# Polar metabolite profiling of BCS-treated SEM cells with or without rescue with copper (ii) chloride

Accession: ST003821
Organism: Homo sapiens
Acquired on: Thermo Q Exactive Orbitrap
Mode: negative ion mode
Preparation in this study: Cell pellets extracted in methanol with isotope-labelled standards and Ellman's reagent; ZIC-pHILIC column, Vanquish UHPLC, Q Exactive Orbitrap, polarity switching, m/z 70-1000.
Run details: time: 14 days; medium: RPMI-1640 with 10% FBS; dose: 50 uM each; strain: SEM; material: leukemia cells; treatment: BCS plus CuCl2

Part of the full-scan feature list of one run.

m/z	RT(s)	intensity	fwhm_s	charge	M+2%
376.050	506	1.1e5	7	-	-
179.020	507	3.8e5	24	-	-
171.066	507	1.7e5	18	-	-
350.041	507	1.7e5	10	-	-
416.947	507	1.7e5	15	-	-
625.953	507	1.3e5	18	1	-
429.090	507	1.2e5	11	-	-
177.092	507	1.2e5	9	-	-
187.061	507	1.0e5	13	-	-
139.985	509	1.8e6	15	-	-
343.052	509	4.4e5	13	-	-
201.041	509	4.1e5	21	-	-
664.120	509	3.0e5	8	1	-
112.986	509	1.5e5	13	-	-
259.977	509	1.4e5	15	-	-
159.066	509	1.3e5	13	-	-
136.040	509	1.1e5	11	-	-
120.999	509	1.0e5	12	-	-
290.088	510	1.5e5	11	-	-
341.052	510	2.5e5	18	-	-
409.079	510	2.3e5	12	-	-
255.015	510	2.0e5	18	-	-
379.089	510	1.9e5	21	-	-
277.145	510	1.9e5	21	-	-
185.155	510	1.7e5	15	-	-
341.036	510	1.7e5	9	-	-
158.127	510	1.3e5	13	-	-
185.118	510	1.3e5	12	-	-
195.030	510	1.2e5	12	-	-
236.105	510	1.1e5	13	-	-
114.056	510	1.1e5	8	-	-
394.946	512	3.9e5	5	-	-
166.054	512	9.3e5	28	-	-
215.033	512	2.9e5	15	-	-
123.902	512	2.2e5	9	-	-
315.057	512	1.9e5	12	-	-
144.030	512	1.6e5	11	-	-
187.098	512	1.5e5	18	-	-
141.980	512	1.4e5	15	-	-
198.954	512	1.4e5	11	-	-
161.046	512	1.3e5	13	-	-
220.147	512	1.1e5	5	-	-
363.094	512	1.1e5	8	-	-
208.935	512	1.1e5	8	-	-
401.094	512	1.1e5	9	-	-
379.069	513	2.3e5	21	-	-
351.074	513	2.1e5	18	-	-
172.958	513	3.1e5	12	-	-
96.977	513	2.6e5	28	-	-
217.083	513	2.3e5	11	-	-
125.024	513	1.7e5	15	-	-
100.986	513	1.6e5	11	-	-
98.025	513	1.6e5	11	-	-
229.986	513	1.1e5	15	-	-
349.059	513	1.0e5	8	-	-
346.992	515	3.3e5	6	-	-
395.083	515	1.0e5	15	-	-
308.067	515	1.3e6	7	-	-
381.085	515	8.8e5	6	-	-
353.054	515	8.2e5	13	1	-
411.096	515	6.8e5	7	1	-
345.067	515	5.8e5	9	-	-
248.973	515	3.6e5	12	-	-
230.986	515	2.2e5	15	-	-
380.089	515	2.2e5	6	-	-
163.062	515	2.1e5	7	-	-
410.100	515	2.0e5	7	-	-
222.999	515	1.6e5	9	-	-
349.040	515	1.4e5	9	-	-
328.014	515	1.4e5	4	-	-
293.068	515	1.2e5	6	-	-
241.145	515	1.1e5	13	-	-
249.171	515	1.1e5	21	-	-
351.055	516	1.6e5	9	-	-
269.014	516	1.5e6	10	1	-
329.073	516	4.1e5	6	-	-
367.069	516	2.9e5	16	-	-
169.016	516	2.6e5	18	-	-
238.065	516	2.1e5	13	-	-
157.051	516	2.0e5	16	-	-
146.025	516	1.6e5	13	-	-
443.047	516	1.1e5	6	-	-
308.099	517	8.7e5	9	1	-
101.061	518	5.0e5	615	-	-
557.075	518	3.0e5	8	-	-
81.046	518	2.9e5	15	-	-
286.003	518	2.6e5	9	-	-
352.057	518	2.0e5	12	-	-
549.085	518	1.6e5	12	-	-
444.973	518	1.3e5	16	-	-
103.040	518	1.1e5	13	-	-
535.084	519	1.5e5	13	-	-
368.089	519	7.3e5	9	-	-
115.040	519	4.9e5	600	-	-
191.037	519	4.4e5	24	-	-
268.018	519	3.9e5	11	-	-
157.087	519	3.3e5	568	-	-
361.099	519	3.0e5	7	-	-
227.020	519	2.5e5	6	-	-
355.075	519	2.0e5	12	-	-
